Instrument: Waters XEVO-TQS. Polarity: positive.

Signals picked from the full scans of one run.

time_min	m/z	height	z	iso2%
7.02	760.458	1.3e8	-	-
7.02	760.394	1.3e8	-	-
7.02	760.330	1.3e8	-	-
7.02	540.350	1.3e8	-	-
7.02	761.738	1.3e8	-	-
7.02	539.966	1.3e8	-	-
7.02	540.093	1.3e8	-	-
7.02	540.158	1.3e8	-	-
7.02	540.222	1.3e8	-	-
7.02	540.286	1.3e8	-	-
7.02	671.853	1.3e8	-	-
7.02	584.718	1.3e8	-	-
7.02	584.654	1.3e8	-	-
7.02	583.950	1.3e8	-	-
7.02	583.886	1.3e8	-	-
7.02	717.756	1.3e8	-	-
7.02	628.766	1.3e8	-	-
7.02	629.534	1.3e8	-	-
7.02	805.080	1.3e8	-	-
7.02	805.144	1.3e8	-	-
7.02	805.208	1.3e8	-	-
7.02	805.720	1.3e8	-	-
7.02	805.656	1.3e8	-	-
7.02	805.592	1.3e8	-	-
7.02	805.528	1.3e8	-	-
7.02	805.400	1.3e8	-	-
7.02	805.336	1.3e8	-	-
7.02	805.272	1.3e8	-	-
7.02	805.464	1.3e8	-	-
7.02	540.478	1.3e8	-	-
7.02	804.376	1.3e8	-	-
7.02	804.760	1.3e8	-	-
7.02	804.824	1.3e8	-	-
7.02	804.888	1.3e8	-	-
7.02	804.952	1.3e8	-	-
7.02	805.016	1.3e8	-	-
7.02	804.696	1.3e8	-	-
7.02	804.632	1.3e8	-	-
7.02	804.568	1.3e8	-	-
7.02	804.504	1.3e8	-	-
7.02	804.440	1.3e8	-	-
7.02	804.312	1.3e8	-	-
7.02	803.992	1.3e8	-	-
7.02	804.248	1.3e8	-	-
7.02	804.184	1.3e8	-	-
7.02	804.120	1.3e8	-	-
7.02	803.928	1.3e8	-	-
7.02	804.056	1.3e8	-	-
7.02	715.835	1.3e8	-	-
7.02	540.030	1.3e8	-	-
7.02	539.901	1.3e8	-	-
7.02	805.784	1.3e8	-	-
7.05	146.942	1.3e8	-	-
7.09	147.134	1.3e8	-	-
7.09	147.070	1.3e8	-	-
7.09	147.006	1.3e8	-	-
7.09	146.878	1.3e8	-	-
7.09	146.814	1.3e8	-	-
7.09	146.622	1.3e8	-	-
7.09	146.750	1.3e8	-	-
7.09	146.686	1.3e8	-	-
7.12	146.558	1.3e8	-	-
7.12	147.198	1.3e8	-	-
7.22	360.434	1.3e8	-	-
7.22	678.319	1.3e8	-	-
7.22	678.255	1.3e8	-	-
7.22	678.639	1.3e8	-	-
7.26	546.048	1.3e8	-	-
7.26	546.112	1.3e8	-	-
7.26	546.176	1.3e8	-	-
7.26	546.240	1.3e8	-	-
7.26	546.304	1.3e8	-	-
7.26	546.368	1.3e8	-	-
7.26	546.432	1.3e8	-	-
7.26	546.496	1.3e8	-	-
7.26	546.560	1.3e8	-	-
7.26	546.624	1.3e8	-	-
7.26	252.220	1.3e8	-	-
7.26	252.156	1.3e8	-	-
7.26	361.459	1.3e8	-	-
7.26	361.395	1.3e8	-	-
7.26	359.602	1.3e8	-	-
7.26	359.538	1.3e8	-	-
7.26	359.474	1.3e8	-	-
7.26	678.383	1.3e8	-	-
7.26	678.511	1.3e8	-	-
7.26	678.447	1.3e8	-	-
7.26	589.968	1.3e8	-	-
7.26	590.032	1.3e8	-	-
7.26	590.096	1.3e8	-	-
7.26	590.160	1.3e8	-	-
7.26	590.224	1.3e8	-	-
7.26	590.288	1.3e8	-	-
7.26	590.352	1.3e8	-	-
7.26	590.416	1.3e8	-	-
7.26	590.480	1.3e8	-	-
7.26	590.544	1.3e8	-	-
7.26	590.608	1.3e8	-	-
7.26	569.929	1.3e8	-	-
7.26	570.377	1.3e8	-	-
7.26	634.208	1.3e8	-	-
7.26	634.272	1.3e8	-	-
7.26	634.336	1.3e8	-	-
7.26	634.400	1.3e8	-	-
7.26	634.464	1.3e8	-	-
7.26	634.528	1.3e8	-	-
7.26	634.592	1.3e8	-	-
7.26	502.639	1.3e8	-	-
7.26	502.575	1.3e8	-	-
7.26	502.511	1.3e8	-	-
7.26	502.447	1.3e8	-	-
7.26	502.383	1.3e8	-	-
7.26	502.319	1.3e8	-	-
7.26	502.191	1.3e8	-	-
7.26	502.127	1.3e8	-	-
7.26	502.063	1.3e8	-	-
7.26	501.999	1.3e8	-	-
7.26	502.255	1.3e8	-	-
7.26	678.575	1.3e8	-	-
7.26	501.935	1.3e8	-	-
7.26	634.144	1.3e8	-	-
7.26	634.656	1.3e8	-	-
7.26	634.080	1.3e8	-	-
7.26	634.720	1.3e8	-	-
7.26	502.703	1.3e8	-	-
7.26	252.284	1.3e8	-	-
7.26	501.871	1.3e8	-	-
7.26	458.397	1.3e8	-	-
7.26	458.269	1.3e8	-	-
7.26	251.515	1.3e8	-	-
7.26	458.205	1.3e8	-	-
7.26	458.333	1.3e8	-	-
7.26	634.016	1.2e8	-	-
7.26	458.461	1.2e8	-	-
7.26	634.784	1.2e8	-	-
7.26	458.141	1.2e8	-	-
7.26	458.077	1.2e8	-	-
7.26	458.525	1.1e8	-	-
7.26	634.848	1.1e8	-	-
7.26	458.013	1.1e8	-	-
7.26	457.949	1.1e8	-	-
7.29	569.993	1.3e8	-	-
7.29	570.057	1.3e8	-	-
7.29	570.121	1.3e8	-	-
7.29	570.185	1.3e8	-	-
7.29	570.249	1.3e8	-	-
7.29	570.313	1.3e8	-	-
7.29	570.505	1.2e8	-	-
7.29	570.441	1.2e8	-	-
7.29	570.569	1.1e8	-	-
7.32	144.765	1.3e8	-	-
7.32	144.829	1.3e8	-	-
7.32	144.893	1.3e8	-	-
7.32	144.957	1.3e8	-	-
7.32	145.021	1.3e8	-	-
7.32	145.085	1.3e8	-	-
7.32	145.149	1.3e8	-	-
7.32	144.701	1.3e8	-	-
7.32	144.573	1.3e8	-	-
7.32	144.637	1.3e8	-	-
7.36	145.213	1.3e8	-	-
7.39	145.277	1.3e8	-	-
7.43	144.509	1.3e8	-	-
7.43	595.218	1.3e8	-	-
7.43	595.282	1.3e8	-	-
7.43	595.346	1.3e8	-	-
7.43	595.410	1.3e8	-	-
7.43	595.538	1.3e8	-	-
7.43	595.602	1.3e8	-	-
7.43	595.666	1.3e8	-	-
7.43	595.730	1.3e8	-	-
7.43	596.050	1.3e8	-	-
7.43	595.474	1.3e8	-	-
7.46	573.514	1.3e8	-	-
7.49	584.462	1.1e8	-	-
7.49	584.398	1.0e8	-	-
7.53	361.395	1.3e8	-	-
7.53	688.626	1.3e8	-	-
7.53	688.562	1.3e8	-	-
7.53	688.498	1.3e8	-	-
7.53	688.434	1.3e8	-	-
7.53	688.370	1.3e8	-	-
7.53	688.306	1.3e8	-	-
7.53	688.242	1.3e8	-	-
7.53	688.178	1.3e8	-	-
7.53	688.114	1.3e8	-	-
7.53	688.050	1.3e8	-	-
7.53	145.277	1.3e8	-	-
7.53	733.377	1.3e8	-	-
7.53	733.249	1.3e8	-	-
7.53	732.737	1.3e8	-	-
7.53	687.922	1.3e8	-	-
7.53	731.905	1.3e8	-	-
7.53	540.286	1.1e8	-	-
7.56	360.434	1.3e8	-	-
7.56	540.350	1.1e8	-	-
7.56	540.222	1.1e8	-	-
7.56	540.158	1.1e8	-	-
7.56	540.478	1.1e8	-	-
7.56	540.542	1.1e8	-	-
